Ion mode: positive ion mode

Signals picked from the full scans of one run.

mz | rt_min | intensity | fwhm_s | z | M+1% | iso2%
651.639 | 17.19 | 9.2e1 | 7 | - | - | -
756.653 | 17.19 | 8.9e1 | 5 | - | - | -
570.585 | 17.19 | 8.3e1 | 32 | - | - | -
673.622 | 17.19 | 8.2e1 | 7 | - | - | -
653.665 | 17.19 | 6.5e1 | 4 | - | - | -
431.326 | 17.19 | 5.7e1 | 6 | - | - | -
717.679 | 17.19 | 4.9e1 | 4 | - | - | -
587.503 | 17.20 | 1.6e2 | 5 | - | - | -
488.410 | 17.20 | 1.2e2 | 2 | - | - | -
703.537 | 17.20 | 1.2e2 | 18 | - | - | -
540.432 | 17.20 | 1.0e2 | 17 | - | - | -
425.373 | 17.20 | 1.0e2 | 18 | - | - | -
465.403 | 17.21 | 1.4e2 | 6 | - | - | -
731.479 | 17.21 | 1.1e2 | 5 | - | - | -
402.296 | 17.21 | 6.6e1 | 5 | - | - | -
367.311 | 17.21 | 5.9e1 | 11 | - | - | -
775.583 | 17.21 | 5.6e1 | 4 | - | - | -
525.402 | 17.21 | 5.4e1 | 4 | - | - | -
463.392 | 17.22 | 1.5e2 | 22 | - | - | -
512.402 | 17.22 | 1.4e2 | 44 | - | - | -
652.647 | 17.22 | 1.4e2 | 4 | - | - | -
701.597 | 17.22 | 1.3e2 | 4 | - | - | -
447.355 | 17.22 | 1.1e2 | 4 | - | - | -
661.628 | 17.22 | 1.0e2 | 4 | - | - | -
533.365 | 17.22 | 7.7e1 | 4 | - | - | -
458.369 | 17.22 | 6.4e1 | 4 | - | - | -
744.576 | 17.22 | 6.4e1 | 5 | - | - | -
703.673 | 17.22 | 6.1e1 | 19 | - | - | -
787.605 | 17.22 | 4.6e1 | 4 | - | - | -
423.344 | 17.23 | 1.2e2 | 3 | - | - | -
405.312 | 17.23 | 1.0e2 | 23 | - | - | -
486.394 | 17.23 | 1.0e2 | 17 | - | - | -
694.689 | 17.23 | 9.0e1 | 5 | - | - | -
616.453 | 17.23 | 8.4e1 | 13 | - | - | -
472.379 | 17.23 | 8.3e1 | 11 | - | - | -
746.543 | 17.23 | 8.0e1 | 3 | - | - | -
500.505 | 17.23 | 5.6e1 | 8 | - | - | -
477.409 | 17.23 | 1.4e2 | 8 | - | - | -
436.379 | 17.23 | 1.3e2 | 10 | - | - | -
470.460 | 17.23 | 1.1e2 | 23 | - | - | -
